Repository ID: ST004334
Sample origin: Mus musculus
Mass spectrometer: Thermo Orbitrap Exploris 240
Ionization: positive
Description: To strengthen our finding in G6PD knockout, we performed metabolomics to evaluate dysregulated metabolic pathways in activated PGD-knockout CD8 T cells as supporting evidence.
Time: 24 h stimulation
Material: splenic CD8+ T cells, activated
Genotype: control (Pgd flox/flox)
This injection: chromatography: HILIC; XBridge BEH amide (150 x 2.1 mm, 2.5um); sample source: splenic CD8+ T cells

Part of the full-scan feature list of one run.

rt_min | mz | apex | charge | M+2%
14.03 | 168.123 | 1.1e5 | - | -
14.03 | 222.029 | 9.9e4 | - | -
14.03 | 257.179 | 9.6e4 | - | -
14.03 | 328.233 | 6.5e4 | - | -
14.03 | 368.137 | 5.9e4 | - | -
14.03 | 297.588 | 5.2e4 | - | -
14.03 | 610.184 | 5.1e4 | - | -
14.03 | 609.021 | 4.4e4 | - | -
14.03 | 509.080 | 4.3e4 | - | -
14.03 | 529.054 | 4.3e4 | - | -
14.03 | 142.122 | 4.2e4 | - | -
14.03 | 285.210 | 4.1e4 | - | -
14.03 | 550.205 | 4.0e4 | - | -
14.03 | 520.209 | 3.9e4 | - | -
14.05 | 240.180 | 4.6e5 | 1 | -
14.05 | 304.098 | 3.1e5 | - | -
14.05 | 263.050 | 2.5e5 | 1 | -
14.05 | 227.657 | 2.4e5 | - | -
14.05 | 227.661 | 1.9e5 | - | -
14.05 | 177.112 | 1.4e5 | - | -
14.05 | 470.261 | 9.4e4 | - | -
14.05 | 372.124 | 6.9e4 | - | -
14.05 | 287.086 | 6.4e4 | - | -
14.05 | 388.035 | 5.6e4 | - | -
14.05 | 300.169 | 4.8e4 | - | -
14.05 | 167.154 | 4.7e4 | - | -
14.05 | 420.332 | 4.7e4 | - | -
14.05 | 625.739 | 4.7e4 | 2 | -
14.05 | 188.128 | 4.5e4 | - | -
14.05 | 356.280 | 4.4e4 | - | -
14.05 | 338.163 | 4.3e4 | - | -
14.05 | 183.102 | 4.0e4 | - | -
14.05 | 549.120 | 3.8e4 | - | -
14.05 | 625.237 | 3.7e4 | - | -
14.07 | 184.081 | 4.0e5 | - | -
14.07 | 340.028 | 2.1e5 | - | -
14.07 | 235.634 | 2.0e5 | 2 | -
14.07 | 349.001 | 1.2e5 | - | -
14.07 | 634.744 | 8.4e4 | 2 | -
14.07 | 382.075 | 8.3e4 | - | -
14.07 | 273.130 | 8.2e4 | - | -
14.07 | 364.064 | 7.6e4 | - | -
14.07 | 237.196 | 6.7e4 | - | -
14.07 | 587.039 | 6.3e4 | - | -
14.07 | 210.899 | 6.3e4 | - | -
14.07 | 191.164 | 5.1e4 | - | -
14.07 | 172.153 | 4.1e4 | - | -
14.09 | 184.087 | 1.1e5 | - | -
14.09 | 152.100 | 7.0e4 | - | -
14.09 | 406.111 | 6.2e4 | - | -
14.09 | 207.159 | 5.5e4 | - | -
14.09 | 186.160 | 5.4e4 | - | -
14.09 | 421.983 | 3.7e4 | - | -
14.12 | 132.102 | 7.5e5 | - | -
14.12 | 315.152 | 3.7e5 | 1 | -
14.12 | 363.999 | 9.1e4 | - | -
14.12 | 326.014 | 6.6e4 | - | -
14.12 | 151.012 | 4.9e4 | - | -
14.12 | 195.117 | 3.9e4 | - | -
14.14 | 193.144 | 6.1e4 | - | -
14.14 | 443.965 | 3.9e4 | - | -
14.14 | 237.946 | 3.8e4 | - | -
14.16 | 133.086 | 3.1e5 | 1 | -
14.16 | 196.154 | 1.2e5 | - | -
14.16 | 219.899 | 1.2e5 | - | -
14.16 | 237.911 | 1.1e5 | - | -
14.16 | 221.897 | 1.0e5 | - | -
14.16 | 156.102 | 5.8e4 | - | -
14.16 | 324.845 | 5.8e4 | - | -
14.16 | 266.105 | 4.7e4 | - | -
14.16 | 247.140 | 3.7e4 | - | -
14.19 | 146.980 | 5.8e5 | 1 | -
14.19 | 235.913 | 5.7e5 | - | -
14.19 | 196.126 | 4.7e5 | - | -
14.19 | 382.200 | 1.1e5 | 1 | -
14.19 | 149.013 | 1.0e5 | - | -
14.19 | 186.008 | 8.1e4 | - | -
14.19 | 279.159 | 6.6e4 | - | -
14.19 | 212.897 | 6.5e4 | - | -
14.19 | 624.236 | 6.1e4 | - | -
14.19 | 409.200 | 5.9e4 | - | -
14.19 | 180.159 | 5.2e4 | - | -
14.19 | 300.184 | 5.2e4 | - | -
14.19 | 254.938 | 4.3e4 | - | -
14.19 | 195.117 | 4.3e4 | - | -
14.19 | 186.058 | 4.1e4 | - | -
14.21 | 171.149 | 3.1e5 | - | -
14.21 | 284.207 | 2.3e5 | - | -
14.21 | 436.342 | 6.0e4 | - | -
14.21 | 195.117 | 4.9e4 | - | -
14.24 | 233.915 | 6.2e5 | - | -
14.24 | 200.998 | 1.4e5 | - | -
14.24 | 164.128 | 1.3e5 | - | -
14.24 | 288.253 | 7.9e4 | - | -
14.24 | 142.948 | 6.2e4 | - | -
14.24 | 993.505 | 5.9e4 | - | -
14.24 | 239.128 | 5.3e4 | - | -
14.24 | 550.217 | 4.5e4 | - | -
14.24 | 195.128 | 4.3e4 | - | -
14.26 | 152.128 | 5.3e5 | - | -
14.26 | 130.966 | 1.1e5 | - | -
14.26 | 304.124 | 9.5e4 | - | -
14.26 | 219.105 | 9.5e4 | - | -
14.26 | 223.045 | 9.3e4 | - | -
14.26 | 176.961 | 8.4e4 | - | -
14.26 | 240.990 | 6.2e4 | - | -
14.26 | 993.706 | 6.0e4 | - | -
14.26 | 993.304 | 5.6e4 | - | -
14.26 | 286.113 | 5.3e4 | - | -
14.26 | 993.906 | 4.8e4 | - | -
14.26 | 311.163 | 4.4e4 | - | -
14.26 | 222.980 | 4.3e4 | - | -
14.29 | 146.980 | 6.1e5 | - | -
14.29 | 198.943 | 4.0e4 | - | -
14.35 | 122.081 | 1.1e5 | - | -
14.35 | 195.126 | 8.5e4 | - | -
14.35 | 195.130 | 4.0e4 | - | -
14.38 | 157.083 | 7.1e5 | - | -
14.38 | 156.077 | 8.7e4 | - | -
14.41 | 173.057 | 4.1e5 | - | -
14.41 | 315.152 | 1.9e5 | - | -
14.41 | 295.150 | 1.2e5 | - | -
14.41 | 158.922 | 6.9e4 | - | -
14.41 | 163.075 | 6.7e4 | - | -
14.41 | 149.023 | 6.5e4 | - | -
14.41 | 177.123 | 3.8e4 | - | -
14.44 | 174.896 | 2.5e5 | - | -
14.44 | 131.118 | 1.3e5 | - | -
14.44 | 337.171 | 5.4e4 | - | -
14.44 | 293.081 | 4.9e4 | - | -
14.44 | 294.854 | 3.7e4 | - | -
14.47 | 310.829 | 6.8e4 | - | -
14.47 | 375.098 | 5.4e4 | - | -
14.53 | 162.009 | 1.3e5 | - | -
14.53 | 522.202 | 4.5e4 | - | -
14.56 | 212.852 | 6.1e5 | - | -
14.56 | 160.901 | 3.9e5 | - | -
14.56 | 252.939 | 1.1e5 | - | -
14.56 | 164.007 | 5.8e4 | - | -
14.59 | 202.078 | 5.5e5 | - | -
14.59 | 250.941 | 1.3e5 | - | -
14.59 | 176.892 | 5.3e4 | - | -
14.65 | 388.720 | 9.4e4 | - | -
14.67 | 138.938 | 6.8e5 | - | -
14.70 | 122.096 | 2.1e5 | - | -
14.70 | 176.870 | 9.1e4 | - | -
14.70 | 191.050 | 7.9e4 | - | -
14.70 | 231.099 | 4.6e4 | - | -
14.70 | 176.868 | 4.3e4 | - | -
14.72 | 222.029 | 2.2e5 | - | -
14.72 | 202.155 | 1.8e5 | 1 | -
14.72 | 190.055 | 7.1e4 | - | -
14.72 | 136.936 | 4.2e4 | - | -
14.76 | 202.078 | 6.0e5 | - | -
14.79 | 176.879 | 1.4e5 | - | -
14.79 | 348.784 | 5.8e4 | - | -
14.79 | 178.877 | 5.6e4 | - | -
14.79 | 233.071 | 4.0e4 | - | -
14.79 | 233.085 | 4.0e4 | - | -
14.79 | 812.589 | 4.0e4 | - | -
14.83 | 516.698 | 6.9e4 | - | -
14.83 | 712.633 | 5.8e4 | - | -
14.85 | 235.077 | 3.6e5 | - | -
14.85 | 370.754 | 1.7e5 | - | -
14.85 | 450.720 | 7.5e4 | - | -
14.85 | 453.209 | 7.4e4 | 1 | -
14.85 | 372.752 | 7.3e4 | - | -
14.85 | 259.985 | 5.2e4 | - | -
14.88 | 250.808 | 5.0e5 | - | -
14.88 | 366.160 | 1.1e5 | - | -
14.88 | 201.089 | 6.6e4 | - | -
14.90 | 838.613 | 9.8e4 | 1 | 68
14.90 | 374.808 | 8.1e4 | - | -
14.90 | 452.699 | 4.9e4 | - | -
14.90 | 414.762 | 3.9e4 | - | -
14.90 | 277.095 | 3.7e4 | - | -
14.92 | 180.871 | 3.0e5 | - | -
14.92 | 576.700 | 2.7e5 | 1 | 50
14.92 | 676.657 | 2.3e5 | 1 | 63
14.92 | 176.870 | 1.9e5 | - | -
14.92 | 306.774 | 1.6e5 | - | -
14.92 | 776.613 | 9.4e4 | - | -
14.92 | 235.920 | 8.7e4 | - | -
14.92 | 550.676 | 7.5e4 | - | -
14.92 | 876.569 | 7.1e4 | - | -
14.92 | 312.808 | 6.4e4 | - | -
14.92 | 136.943 | 6.3e4 | - | -
14.92 | 612.677 | 6.1e4 | - | -
14.92 | 614.656 | 5.8e4 | - | -
14.92 | 308.772 | 5.5e4 | - | -
14.92 | 236.838 | 4.9e4 | - | -
14.92 | 352.762 | 4.6e4 | - | -
14.94 | 276.832 | 7.4e5 | - | -
14.94 | 476.744 | 4.6e5 | 1 | 44
14.94 | 414.744 | 4.1e5 | - | -
14.94 | 332.894 | 4.0e5 | 1 | 28
14.94 | 214.850 | 2.7e5 | - | -
14.94 | 638.701 | 2.7e5 | 1 | 51
14.94 | 399.144 | 2.6e5 | 1 | 9
14.94 | 278.830 | 2.1e5 | - | -
14.94 | 416.742 | 1.7e5 | - | -
14.94 | 350.764 | 1.1e5 | - | -
14.94 | 412.764 | 8.7e4 | - | -
14.94 | 136.937 | 7.7e4 | - | -
14.94 | 778.611 | 7.4e4 | - | -
14.94 | 318.784 | 7.4e4 | - | -
14.94 | 474.765 | 5.9e4 | - | -
14.94 | 878.567 | 5.8e4 | - | -
14.94 | 367.155 | 5.5e4 | - | -
14.94 | 127.123 | 4.8e4 | - | -
14.94 | 390.718 | 4.7e4 | - | -
14.94 | 410.187 | 4.5e4 | - | -
14.94 | 680.653 | 3.8e4 | - | -
14.96 | 376.788 | 6.5e5 | 1 | 36
14.96 | 236.915 | 5.2e5 | 1 | 7
14.96 | 137.943 | 1.7e5 | - | -
14.96 | 514.700 | 1.5e5 | - | -
14.96 | 252.806 | 1.4e5 | - | -
14.96 | 192.906 | 1.0e5 | - | -
14.96 | 292.882 | 9.1e4 | - | -
14.96 | 332.817 | 6.1e4 | - | -
14.96 | 336.053 | 5.9e4 | 1 | -
14.96 | 538.744 | 5.7e4 | - | -
14.96 | 740.655 | 5.2e4 | - | -
14.96 | 438.788 | 4.5e4 | - | -
14.98 | 274.852 | 2.1e5 | - | -
14.98 | 330.819 | 1.7e5 | - | -
14.98 | 738.657 | 8.3e4 | - | -
14.98 | 338.832 | 7.3e4 | - | -
14.98 | 276.850 | 5.3e4 | - | -
15.01 | 409.183 | 2.3e5 | - | -
15.01 | 233.071 | 4.7e4 | - | -
15.01 | 176.885 | 4.0e4 | - | -
15.02 | 176.871 | 1.6e5 | - | -
15.02 | 429.240 | 6.9e4 | - | -
15.02 | 178.878 | 4.1e4 | - | -
15.04 | 365.157 | 7.4e5 | - | -
15.04 | 279.103 | 3.0e5 | - | -
15.04 | 176.880 | 1.7e5 | - | -
15.04 | 760.639 | 5.7e4 | - | -
15.04 | 137.935 | 4.5e4 | - | -
15.04 | 762.637 | 4.1e4 | - | -
15.04 | 277.115 | 3.9e4 | - | -
15.06 | 144.927 | 5.4e5 | - | -
15.06 | 360.814 | 1.5e5 | - | -
15.06 | 460.770 | 1.5e5 | - | -
15.06 | 660.683 | 1.4e5 | - | -
15.06 | 622.727 | 1.1e5 | - | -
15.06 | 560.726 | 1.0e5 | - | -
15.06 | 136.944 | 8.4e4 | - | -
15.06 | 498.726 | 8.2e4 | - | -
15.06 | 260.857 | 7.1e4 | - | -
15.06 | 662.681 | 7.0e4 | - | -
15.06 | 462.768 | 5.8e4 | - | -
15.06 | 624.724 | 4.8e4 | - | -
15.06 | 562.724 | 4.5e4 | - | -
15.06 | 233.086 | 4.5e4 | - | -
15.08 | 398.770 | 2.7e5 | - | -
15.08 | 290.800 | 1.0e5 | - | -
15.08 | 400.767 | 9.2e4 | - | -
15.08 | 644.709 | 7.8e4 | - | -
15.08 | 606.753 | 6.7e4 | - | -
15.08 | 396.790 | 6.4e4 | - | -
15.08 | 544.752 | 4.9e4 | - | -
15.08 | 362.812 | 4.7e4 | - | -
15.08 | 744.665 | 4.3e4 | - | -
15.08 | 356.778 | 4.0e4 | - | -
15.09 | 218.866 | 3.2e5 | - | -
15.09 | 234.834 | 2.3e5 | - | -
15.09 | 314.845 | 1.8e5 | - | -
15.09 | 354.780 | 1.4e5 | - | -
15.09 | 258.878 | 1.0e5 | - | -
15.09 | 482.752 | 8.6e4 | - | -
15.09 | 160.896 | 5.4e4 | - | -
15.09 | 316.843 | 5.1e4 | - | -
15.09 | 444.796 | 4.7e4 | - | -
15.09 | 372.745 | 4.6e4 | - | -
15.09 | 236.832 | 3.9e4 | - | -
15.09 | 436.725 | 3.9e4 | - | -
15.11 | 196.878 | 6.5e5 | - | -
15.11 | 382.796 | 3.1e5 | - | -
15.11 | 338.806 | 2.0e5 | - | -
15.11 | 380.816 | 1.1e5 | - | -
15.11 | 318.918 | 9.3e4 | - | -
15.11 | 384.794 | 8.6e4 | - | -
15.11 | 420.751 | 7.8e4 | - | -
15.11 | 276.908 | 7.2e4 | - | -
15.11 | 344.840 | 6.5e4 | - | -
15.11 | 198.876 | 6.4e4 | - | -
15.11 | 356.772 | 5.3e4 | - | -
15.11 | 136.944 | 4.9e4 | - | -
15.11 | 590.779 | 4.9e4 | - | -
15.11 | 340.804 | 4.6e4 | - | -
15.11 | 628.735 | 4.5e4 | - | -
15.13 | 158.922 | 1.8e5 | - | -
15.13 | 404.777 | 1.6e5 | - | -
15.13 | 274.826 | 1.2e5 | - | -
15.13 | 466.778 | 7.2e4 | - | -
15.13 | 300.869 | 5.3e4 | - | -
15.13 | 368.820 | 5.2e4 | - | -
15.13 | 164.897 | 3.9e4 | - | -
15.15 | 322.832 | 4.3e5 | - | -
15.15 | 298.871 | 2.9e5 | - | -
15.15 | 366.822 | 2.5e5 | - | -
15.15 | 324.830 | 7.7e4 | - | -
15.15 | 340.798 | 7.0e4 | - | -
15.15 | 328.866 | 6.2e4 | - | -
15.15 | 450.804 | 5.8e4 | - | -
15.15 | 366.840 | 4.6e4 | - | -
15.15 | 574.805 | 4.3e4 | - | -
15.15 | 488.760 | 4.1e4 | - | -
15.15 | 406.775 | 3.9e4 | - | -
15.15 | 444.770 | 3.9e4 | - | -
15.15 | 278.881 | 3.9e4 | - | -
15.17 | 388.804 | 3.0e5 | - | -
15.17 | 364.842 | 2.2e5 | - | -
15.17 | 242.904 | 1.7e5 | - | -
15.17 | 258.852 | 1.5e5 | - | -
15.17 | 390.802 | 5.4e4 | - | -
15.17 | 472.786 | 5.2e4 | - | -
15.17 | 510.742 | 4.4e4 | - | -
15.19 | 306.858 | 7.5e5 | - | -
15.19 | 180.904 | 7.2e5 | - | -
15.19 | 372.830 | 5.2e5 | - | -
15.19 | 428.796 | 1.1e5 | - | -
15.19 | 308.856 | 7.9e4 | - | -
15.19 | 494.768 | 7.6e4 | - | -
15.19 | 374.828 | 5.7e4 | - | -
15.19 | 404.835 | 5.0e4 | - | -
15.20 | 282.897 | 7.0e5 | - | -
15.20 | 324.908 | 6.0e5 | - | -
15.20 | 348.869 | 4.4e5 | - | -
15.20 | 179.035 | 3.9e5 | - | -
15.20 | 350.848 | 3.4e5 | - | -
15.20 | 412.822 | 1.7e5 | - | -
15.20 | 181.033 | 1.3e5 | - | -
15.20 | 224.912 | 1.2e5 | - | -
15.20 | 470.807 | 7.3e4 | - | -
15.20 | 284.895 | 6.9e4 | - | -
15.20 | 434.830 | 6.0e4 | - | -
15.20 | 352.846 | 4.1e4 | - | -
15.20 | 364.816 | 3.9e4 | - | -
15.22 | 382.949 | 4.3e5 | 1 | 13
15.22 | 364.900 | 2.6e5 | - | -
15.22 | 242.878 | 2.3e5 | - | -
15.22 | 186.918 | 1.2e5 | - | -
15.22 | 478.794 | 1.1e5 | - | -
15.22 | 282.871 | 1.1e5 | - | -
15.22 | 388.861 | 1.1e5 | - | -
15.22 | 456.812 | 9.2e4 | - | -
15.22 | 220.896 | 4.6e4 | - | -
15.23 | 406.911 | 3.5e5 | 1 | 11
15.23 | 430.872 | 2.5e5 | - | -
15.23 | 446.903 | 1.1e5 | - | -
15.23 | 470.864 | 9.0e4 | - | -
15.23 | 326.906 | 7.3e4 | - | -
15.23 | 350.866 | 5.6e4 | - | -
15.23 | 122.964 | 5.3e4 | - | -
15.23 | 348.843 | 5.1e4 | - | -
15.23 | 448.825 | 5.1e4 | - | -
15.23 | 494.826 | 5.0e4 | - | -
15.23 | 358.854 | 4.5e4 | - | -
15.25 | 380.875 | 3.0e5 | - | -
15.25 | 396.848 | 2.9e5 | - | -
15.25 | 372.887 | 2.6e5 | - | -
15.25 | 462.820 | 1.8e5 | - | -
15.25 | 454.833 | 1.6e5 | - | -
15.25 | 144.924 | 9.1e4 | - | -
15.25 | 528.906 | 6.7e4 | - | -
15.25 | 486.839 | 5.8e4 | - | -
15.25 | 552.868 | 5.4e4 | - | -
15.27 | 334.874 | 5.8e5 | - | -
15.27 | 226.931 | 4.9e5 | - | -
15.27 | 438.859 | 3.5e5 | - | -
15.27 | 454.890 | 2.5e5 | - | -
15.27 | 478.852 | 9.5e4 | - | -
15.27 | 157.086 | 8.2e4 | - | -
15.27 | 267.918 | 6.5e4 | - | -
15.27 | 284.983 | 6.1e4 | - | -
15.27 | 524.821 | 6.0e4 | - | -
15.27 | 536.836 | 5.9e4 | - | -
15.27 | 203.964 | 5.0e4 | - | -
15.27 | 451.829 | 4.9e4 | - | -
15.27 | 415.893 | 4.5e4 | - | -
15.28 | 430.929 | 4.3e5 | - | -
15.28 | 204.967 | 3.2e5 | - | -
15.28 | 160.958 | 2.0e5 | - | -
15.28 | 432.851 | 1.6e5 | - | -
15.28 | 440.838 | 1.4e5 | - | -
15.28 | 418.856 | 1.3e5 | - | -
15.28 | 208.938 | 1.2e5 | - | -
15.28 | 262.907 | 1.1e5 | - | -
15.28 | 312.892 | 9.3e4 | - | -
15.28 | 408.890 | 8.4e4 | - | -
15.28 | 502.839 | 7.4e4 | - | -
15.28 | 429.848 | 5.5e4 | - | -
15.28 | 608.803 | 4.7e4 | - | -
15.28 | 552.810 | 4.4e4 | - | -
15.30 | 416.877 | 2.8e5 | - | -
15.30 | 520.862 | 1.9e5 | - | -
